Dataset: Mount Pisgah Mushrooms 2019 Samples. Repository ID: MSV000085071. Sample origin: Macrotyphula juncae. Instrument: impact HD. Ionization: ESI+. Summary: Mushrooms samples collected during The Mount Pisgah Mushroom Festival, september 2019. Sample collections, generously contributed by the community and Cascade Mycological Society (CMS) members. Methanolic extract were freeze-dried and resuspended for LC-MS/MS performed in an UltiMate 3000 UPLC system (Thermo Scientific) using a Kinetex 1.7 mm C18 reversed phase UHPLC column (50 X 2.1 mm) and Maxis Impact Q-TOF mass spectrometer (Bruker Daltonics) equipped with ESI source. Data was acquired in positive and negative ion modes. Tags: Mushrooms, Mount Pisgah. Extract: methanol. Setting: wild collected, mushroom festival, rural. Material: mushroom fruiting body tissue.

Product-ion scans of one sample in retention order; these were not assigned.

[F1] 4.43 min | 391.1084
```text
91.026 -> 4;
115.030 -> 5;
127.030 -> 6;
128.038 -> 10;
145.006 -> 7;
145.043 -> 5;
147.021 -> 7;
155.037 -> 5;
163.018 -> 48;
164.021 -> 5;
203.066 -> 4;
215.069 -> 5;
389.092 -> 76;
391.107 -> 100
```

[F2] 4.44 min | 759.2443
```text
389.092 -> 100;
390.096 -> 74;
391.106 -> 62;
392.110 -> 13;
393.118 -> 2
```

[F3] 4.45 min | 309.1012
```text
163.018 -> 25;
189.051 -> 29;
190.060 -> 26;
191.067 -> 23;
197.042 -> 23;
202.060 -> 45;
203.067 -> 23;
205.084 -> 23;
215.069 -> 100;
216.074 -> 29;
218.056 -> 25;
219.063 -> 21;
243.066 -> 32;
261.078 -> 43
```

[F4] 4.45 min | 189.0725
```text
91.026 -> 54;
92.028 -> 4;
115.029 -> 100;
116.036 -> 33;
117.043 -> 11;
127.030 -> 6;
128.038 -> 15;
129.046 -> 14;
141.048 -> 7;
144.034 -> 18;
145.042 -> 10;
155.039 -> 5;
159.059 -> 7;
187.057 -> 8
```

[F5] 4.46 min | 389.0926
```text
91.026 -> 10;
115.029 -> 15;
117.010 -> 8;
128.038 -> 9;
135.021 -> 18;
145.006 -> 14;
147.021 -> 8;
163.018 -> 99;
164.023 -> 13;
189.051 -> 11;
190.058 -> 7;
202.060 -> 14;
215.070 -> 11;
389.092 -> 100
```

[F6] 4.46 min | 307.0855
```text
163.019 -> 29;
189.052 -> 34;
190.059 -> 34;
191.067 -> 25;
202.060 -> 41;
203.068 -> 22;
205.083 -> 23;
215.069 -> 100;
216.075 -> 27;
218.056 -> 25;
233.081 -> 24;
243.066 -> 30;
247.061 -> 22;
261.077 -> 43
```

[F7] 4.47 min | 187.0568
```text
65.008 -> 10;
91.026 -> 46;
103.028 -> 15;
115.029 -> 100;
116.037 -> 38;
117.042 -> 8;
127.029 -> 8;
128.038 -> 25;
129.044 -> 10;
141.047 -> 11;
144.034 -> 18;
145.043 -> 8;
147.021 -> 13;
155.041 -> 10
```

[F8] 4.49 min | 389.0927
```text
115.029 -> 12;
128.038 -> 36;
141.048 -> 12;
145.006 -> 13;
145.042 -> 13;
147.021 -> 16;
152.040 -> 74;
153.049 -> 41;
155.038 -> 13;
163.019 -> 78;
165.049 -> 21;
215.071 -> 11;
261.079 -> 13;
389.092 -> 100
```

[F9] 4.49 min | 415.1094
```text
91.025 -> 7;
95.058 -> 6;
128.038 -> 10;
146.046 -> 6;
152.039 -> 30;
153.047 -> 14;
163.018 -> 7;
165.051 -> 12;
178.058 -> 8;
243.197 -> 7;
247.062 -> 8;
261.208 -> 9;
413.189 -> 8;
415.109 -> 100
```

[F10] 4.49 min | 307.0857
```text
189.051 -> 24;
190.059 -> 36;
191.066 -> 24;
202.060 -> 47;
203.067 -> 27;
205.083 -> 23;
215.069 -> 100;
216.075 -> 26;
218.056 -> 29;
233.080 -> 21;
243.065 -> 34;
261.077 -> 38;
262.085 -> 23;
307.086 -> 23
```

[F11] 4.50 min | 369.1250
```text
91.026 -> 53;
115.029 -> 81;
116.036 -> 48;
117.044 -> 31;
128.038 -> 42;
141.046 -> 34;
144.034 -> 41;
145.042 -> 40;
163.019 -> 35;
190.059 -> 37;
202.060 -> 49;
215.069 -> 100;
243.065 -> 38;
261.078 -> 45
```

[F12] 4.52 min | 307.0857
```text
189.052 -> 22;
190.059 -> 26;
191.067 -> 28;
202.060 -> 41;
203.067 -> 21;
205.083 -> 20;
215.069 -> 100;
216.074 -> 22;
218.057 -> 24;
219.063 -> 20;
233.080 -> 23;
243.066 -> 28;
247.061 -> 18;
261.077 -> 41
```

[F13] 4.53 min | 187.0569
```text
65.009 -> 5;
84.932 -> 5;
91.027 -> 44;
92.031 -> 5;
115.029 -> 100;
116.037 -> 23;
128.038 -> 13;
129.047 -> 13;
141.048 -> 12;
144.037 -> 11;
145.042 -> 10;
155.039 -> 7;
159.060 -> 5;
187.056 -> 6
```

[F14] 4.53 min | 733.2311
```text
91.027 -> 26;
129.046 -> 21;
131.062 -> 30;
144.035 -> 29;
145.042 -> 28;
159.060 -> 23;
163.018 -> 100;
187.056 -> 30;
215.070 -> 19;
243.065 -> 27;
261.078 -> 35;
307.085 -> 41;
365.129 -> 34;
437.188 -> 34
```

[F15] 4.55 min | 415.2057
```text
91.027 -> 3;
107.059 -> 11;
119.061 -> 100;
120.064 -> 12;
135.057 -> 16
```

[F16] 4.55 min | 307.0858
```text
165.049 -> 29;
189.051 -> 38;
190.060 -> 33;
191.065 -> 21;
202.060 -> 50;
203.066 -> 23;
204.076 -> 21;
205.083 -> 23;
215.070 -> 100;
216.076 -> 33;
218.056 -> 26;
219.063 -> 29;
247.062 -> 24;
261.078 -> 42
```

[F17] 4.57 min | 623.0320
```text
289.935 -> 4;
331.944 -> 10;
351.950 -> 5;
393.965 -> 16;
413.973 -> 9;
415.968 -> 10;
455.983 -> 14;
457.978 -> 4;
475.990 -> 16;
477.986 -> 27;
540.004 -> 74;
541.008 -> 9;
558.016 -> 25;
623.032 -> 100
```

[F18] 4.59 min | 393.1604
```text
153.049 -> 1;
347.140 -> 1;
391.144 -> 42;
393.160 -> 100
```

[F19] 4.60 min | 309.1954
```text
93.042 -> 13;
103.028 -> 43;
109.002 -> 15;
131.026 -> 100;
133.078 -> 19;
151.091 -> 14;
165.049 -> 17;
175.092 -> 21;
178.058 -> 14;
179.065 -> 17;
193.082 -> 18;
221.080 -> 18;
245.175 -> 60;
267.088 -> 17
```

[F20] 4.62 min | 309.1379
```text
141.047 -> 34;
151.090 -> 51;
165.049 -> 62;
166.056 -> 36;
167.065 -> 49;
178.059 -> 62;
179.066 -> 64;
191.067 -> 54;
193.082 -> 39;
203.067 -> 46;
207.063 -> 41;
221.081 -> 44;
267.125 -> 34;
309.137 -> 100
```

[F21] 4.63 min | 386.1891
```text
128.038 -> 59;
165.050 -> 90;
166.056 -> 39;
178.058 -> 100;
179.066 -> 82;
190.059 -> 52;
191.067 -> 80;
192.073 -> 38;
202.060 -> 72;
203.068 -> 97;
204.074 -> 41;
205.084 -> 40;
215.069 -> 47;
219.065 -> 35
```

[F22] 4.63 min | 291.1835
```text
189.052 -> 58;
190.058 -> 57;
191.067 -> 64;
202.061 -> 84;
203.068 -> 100;
204.075 -> 59;
205.083 -> 47;
215.069 -> 77;
216.074 -> 38;
219.066 -> 40;
228.078 -> 63;
229.084 -> 65;
247.097 -> 62;
289.110 -> 45
```

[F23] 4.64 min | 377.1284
```text
103.028 -> 15;
115.030 -> 21;
128.037 -> 15;
129.046 -> 24;
131.026 -> 15;
141.048 -> 14;
153.047 -> 21;
154.057 -> 31;
155.039 -> 13;
155.064 -> 34;
165.048 -> 12;
178.057 -> 11;
202.058 -> 12;
377.127 -> 100
```

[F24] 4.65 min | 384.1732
```text
91.026 -> 48;
115.029 -> 72;
116.036 -> 37;
129.046 -> 39;
141.047 -> 44;
144.035 -> 43;
165.050 -> 61;
178.059 -> 75;
179.066 -> 54;
189.051 -> 55;
190.058 -> 64;
191.067 -> 81;
202.060 -> 72;
203.068 -> 100
```

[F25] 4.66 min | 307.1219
```text
165.050 -> 72;
178.058 -> 67;
179.066 -> 60;
190.059 -> 52;
191.067 -> 100;
202.060 -> 50;
203.068 -> 95;
204.075 -> 64;
205.082 -> 49;
215.069 -> 45;
219.064 -> 68;
233.080 -> 45;
247.097 -> 60;
307.122 -> 77
```

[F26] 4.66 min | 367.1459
```text
91.026 -> 31;
115.029 -> 48;
165.050 -> 79;
166.057 -> 31;
178.058 -> 82;
179.065 -> 48;
189.051 -> 59;
190.059 -> 59;
191.067 -> 91;
202.060 -> 77;
203.068 -> 100;
204.075 -> 45;
215.069 -> 49;
219.064 -> 41
```

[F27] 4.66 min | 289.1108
```text
202.060 -> 100;
203.067 -> 62;
215.069 -> 75;
216.075 -> 36;
217.083 -> 20;
226.062 -> 32;
227.070 -> 33;
228.076 -> 22;
229.085 -> 17;
231.065 -> 17;
239.071 -> 20;
241.086 -> 25;
245.081 -> 18;
287.095 -> 28
```

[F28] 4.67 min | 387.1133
```text
91.026 -> 9;
115.029 -> 15;
116.036 -> 7;
117.045 -> 7;
128.038 -> 5;
145.043 -> 6;
165.049 -> 6;
178.059 -> 6;
191.067 -> 6;
201.035 -> 10;
202.060 -> 13;
203.066 -> 8;
215.069 -> 9;
387.113 -> 100
```

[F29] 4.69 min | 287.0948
```text
189.052 -> 16;
202.060 -> 100;
203.067 -> 51;
215.069 -> 75;
216.076 -> 37;
217.084 -> 23;
226.062 -> 34;
227.069 -> 27;
228.077 -> 19;
231.065 -> 20;
239.071 -> 23;
241.086 -> 26;
245.081 -> 20;
287.094 -> 27
```

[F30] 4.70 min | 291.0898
```text
107.023 -> 35;
147.022 -> 63;
181.045 -> 47;
202.060 -> 100;
203.067 -> 49;
215.069 -> 38;
217.084 -> 33;
219.064 -> 65;
220.071 -> 41;
226.062 -> 46;
227.069 -> 46;
228.078 -> 30;
231.065 -> 74;
245.081 -> 90
```

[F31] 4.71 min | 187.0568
```text
91.026 -> 43;
103.026 -> 5;
115.029 -> 100;
116.036 -> 29;
117.044 -> 5;
128.038 -> 15;
129.046 -> 14;
141.048 -> 6;
144.035 -> 11;
145.043 -> 8;
147.022 -> 10;
155.039 -> 6;
159.060 -> 5;
187.057 -> 5
```

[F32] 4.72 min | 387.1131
```text
91.026 -> 27;
115.029 -> 37;
116.037 -> 19;
117.044 -> 17;
128.038 -> 13;
178.059 -> 18;
189.052 -> 19;
191.067 -> 13;
202.060 -> 25;
203.066 -> 16;
215.069 -> 21;
227.069 -> 13;
385.096 -> 23;
387.113 -> 100
```

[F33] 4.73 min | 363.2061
```text
91.027 -> 48;
115.029 -> 59;
116.036 -> 47;
141.048 -> 42;
144.034 -> 39;
159.023 -> 32;
189.049 -> 54;
202.061 -> 71;
203.066 -> 48;
215.069 -> 77;
226.062 -> 40;
227.067 -> 31;
228.076 -> 36;
363.204 -> 100
```

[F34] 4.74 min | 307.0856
```text
165.049 -> 20;
178.058 -> 5;
179.067 -> 5;
189.050 -> 6;
190.059 -> 8;
191.067 -> 9;
202.060 -> 29;
203.067 -> 11;
205.083 -> 7;
215.069 -> 100;
216.075 -> 34;
217.083 -> 9;
243.065 -> 12;
261.078 -> 12
```

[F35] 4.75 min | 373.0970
```text
91.026 -> 28;
115.028 -> 34;
116.036 -> 13;
119.025 -> 26;
147.022 -> 100;
148.025 -> 17;
155.040 -> 10;
202.060 -> 15;
203.066 -> 14;
215.067 -> 14;
219.064 -> 10;
228.077 -> 12;
231.064 -> 27;
373.096 -> 63
```

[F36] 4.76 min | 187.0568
```text
91.026 -> 45;
103.027 -> 5;
115.029 -> 100;
116.036 -> 30;
117.044 -> 6;
119.023 -> 4;
128.038 -> 18;
129.046 -> 12;
141.047 -> 8;
144.035 -> 17;
145.042 -> 9;
155.041 -> 4;
159.059 -> 7;
187.056 -> 6
```

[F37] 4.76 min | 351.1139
```text
91.027 -> 65;
115.029 -> 100;
116.036 -> 60;
117.044 -> 33;
129.046 -> 34;
131.062 -> 30;
141.047 -> 32;
144.035 -> 47;
145.042 -> 39;
159.060 -> 19;
202.061 -> 35;
203.068 -> 20;
231.066 -> 26;
245.082 -> 31
```

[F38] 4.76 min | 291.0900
```text
147.022 -> 23;
181.047 -> 33;
202.061 -> 100;
203.066 -> 49;
215.070 -> 33;
217.085 -> 26;
219.064 -> 41;
226.062 -> 35;
227.069 -> 46;
231.065 -> 75;
232.072 -> 27;
244.074 -> 24;
245.082 -> 79;
291.091 -> 30
```

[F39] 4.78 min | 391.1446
```text
91.027 -> 2;
115.029 -> 5;
128.037 -> 2;
131.024 -> 1;
147.023 -> 1;
165.047 -> 2;
178.061 -> 2;
179.063 -> 2;
190.057 -> 1;
191.066 -> 2;
202.058 -> 2;
203.068 -> 2;
389.130 -> 13;
391.144 -> 100
```

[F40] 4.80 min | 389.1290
```text
128.038 -> 9;
129.044 -> 3;
152.040 -> 5;
155.037 -> 4;
165.049 -> 6;
178.059 -> 4;
189.051 -> 9;
190.060 -> 5;
191.066 -> 7;
192.074 -> 4;
202.059 -> 7;
203.068 -> 4;
387.114 -> 13;
389.128 -> 100
```

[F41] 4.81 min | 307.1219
```text
152.040 -> 38;
153.048 -> 37;
165.049 -> 100;
166.056 -> 40;
178.058 -> 85;
179.066 -> 62;
189.051 -> 54;
190.059 -> 45;
191.067 -> 79;
202.060 -> 69;
203.067 -> 73;
215.069 -> 73;
216.075 -> 33;
307.122 -> 46
```

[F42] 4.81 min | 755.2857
```text
387.113 -> 58;
388.117 -> 24;
389.129 -> 100;
390.132 -> 24;
391.141 -> 7;
391.239 -> 3
```

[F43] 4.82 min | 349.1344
```text
165.049 -> 37;
178.059 -> 52;
189.050 -> 88;
190.058 -> 71;
191.066 -> 52;
202.061 -> 100;
203.067 -> 95;
205.082 -> 36;
215.069 -> 94;
216.075 -> 53;
219.064 -> 47;
231.065 -> 46;
233.080 -> 55;
287.094 -> 45
```

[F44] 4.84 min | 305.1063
```text
165.049 -> 48;
178.058 -> 49;
179.065 -> 25;
189.051 -> 67;
190.058 -> 41;
191.066 -> 31;
202.060 -> 100;
203.067 -> 79;
215.069 -> 99;
216.075 -> 34;
227.069 -> 39;
228.077 -> 48;
229.084 -> 39;
231.065 -> 34
```

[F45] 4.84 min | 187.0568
```text
91.026 -> 40;
115.029 -> 100;
116.036 -> 29;
117.043 -> 9;
128.038 -> 22;
129.045 -> 13;
141.048 -> 7;
144.035 -> 14;
145.042 -> 12;
147.023 -> 5;
155.038 -> 7;
157.044 -> 5;
159.058 -> 8;
187.056 -> 7
```

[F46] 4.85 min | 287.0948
```text
189.051 -> 45;
202.060 -> 86;
203.066 -> 29;
213.054 -> 27;
214.061 -> 17;
215.069 -> 32;
226.062 -> 86;
227.069 -> 100;
228.077 -> 99;
229.084 -> 42;
239.071 -> 39;
256.074 -> 83;
257.081 -> 38;
285.079 -> 29
```

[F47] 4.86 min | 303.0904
```text
165.049 -> 39;
178.058 -> 36;
189.051 -> 65;
190.058 -> 32;
202.060 -> 97;
203.067 -> 69;
215.069 -> 100;
216.074 -> 27;
226.062 -> 27;
227.069 -> 53;
228.077 -> 69;
229.085 -> 50;
231.065 -> 24;
239.070 -> 25
```

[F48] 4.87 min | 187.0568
```text
91.026 -> 35;
103.027 -> 6;
115.029 -> 100;
116.037 -> 32;
117.044 -> 7;
128.038 -> 19;
129.046 -> 11;
131.062 -> 6;
141.048 -> 6;
144.034 -> 17;
145.043 -> 13;
147.021 -> 6;
159.058 -> 13;
187.053 -> 6
```

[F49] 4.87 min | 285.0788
```text
189.052 -> 19;
202.060 -> 100;
203.066 -> 26;
213.053 -> 15;
215.069 -> 81;
216.075 -> 25;
226.062 -> 77;
227.069 -> 55;
228.078 -> 41;
229.084 -> 18;
239.071 -> 33;
241.086 -> 14;
256.074 -> 30;
257.081 -> 15
```

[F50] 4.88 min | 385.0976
```text
91.026 -> 32;
115.029 -> 43;
116.036 -> 19;
117.045 -> 18;
165.050 -> 19;
178.059 -> 23;
189.051 -> 50;
202.060 -> 65;
203.067 -> 48;
215.070 -> 58;
226.061 -> 21;
227.069 -> 33;
228.078 -> 18;
385.098 -> 100
```

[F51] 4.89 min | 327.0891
```text
115.029 -> 21;
202.060 -> 100;
203.067 -> 30;
215.069 -> 96;
216.075 -> 37;
217.081 -> 20;
226.062 -> 98;
227.069 -> 68;
228.075 -> 25;
239.071 -> 43;
240.079 -> 15;
241.086 -> 41;
267.089 -> 14;
268.101 -> 28
```

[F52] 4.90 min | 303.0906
```text
165.050 -> 35;
178.059 -> 26;
189.051 -> 44;
190.059 -> 34;
191.066 -> 21;
202.060 -> 100;
203.068 -> 55;
215.068 -> 82;
216.073 -> 20;
226.061 -> 23;
227.068 -> 40;
228.078 -> 58;
229.084 -> 32;
231.065 -> 23
```

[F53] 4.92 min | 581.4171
```text
164.060 -> 1;
166.075 -> 1;
191.084 -> 1;
563.405 -> 2;
579.334 -> 1;
581.417 -> 100
```

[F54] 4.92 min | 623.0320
```text
289.929 -> 5;
331.942 -> 9;
351.950 -> 7;
393.964 -> 15;
413.971 -> 10;
415.968 -> 9;
455.982 -> 15;
457.981 -> 4;
475.990 -> 17;
477.986 -> 30;
540.004 -> 81;
541.006 -> 8;
558.016 -> 24;
623.033 -> 100
```

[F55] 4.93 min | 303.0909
```text
152.040 -> 24;
165.049 -> 28;
178.059 -> 22;
189.052 -> 69;
190.058 -> 34;
202.059 -> 100;
203.067 -> 58;
204.072 -> 23;
215.069 -> 93;
226.061 -> 32;
227.071 -> 45;
228.077 -> 56;
229.087 -> 33;
239.069 -> 23
```

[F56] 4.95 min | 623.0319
```text
289.931 -> 5;
331.944 -> 7;
351.952 -> 6;
393.964 -> 15;
413.974 -> 9;
415.968 -> 10;
455.982 -> 15;
457.978 -> 5;
475.991 -> 16;
477.985 -> 34;
540.003 -> 86;
541.005 -> 8;
558.015 -> 27;
623.032 -> 100
```

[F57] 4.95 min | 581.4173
```text
147.016 -> 1;
579.200 -> 2;
579.336 -> 2;
579.397 -> 2;
581.416 -> 100
```

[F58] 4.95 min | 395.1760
```text
103.029 -> 18;
128.039 -> 10;
129.047 -> 9;
201.022 -> 6;
202.059 -> 7;
203.065 -> 8;
227.065 -> 6;
317.163 -> 8;
335.179 -> 17;
336.180 -> 9;
359.926 -> 13;
361.922 -> 15;
393.159 -> 6;
395.174 -> 100
```

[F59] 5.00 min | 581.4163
```text
164.062 -> 1;
219.121 -> 1;
248.124 -> 1;
337.264 -> 1;
579.401 -> 6;
581.417 -> 100
```

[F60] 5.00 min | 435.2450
```text
81.040 -> 11;
95.058 -> 13;
98.957 -> 20;
109.076 -> 10;
121.077 -> 4;
123.093 -> 5;
133.078 -> 5;
147.095 -> 7;
154.989 -> 16;
173.001 -> 8;
245.211 -> 6;
263.223 -> 11;
337.265 -> 100;
338.266 -> 23
```
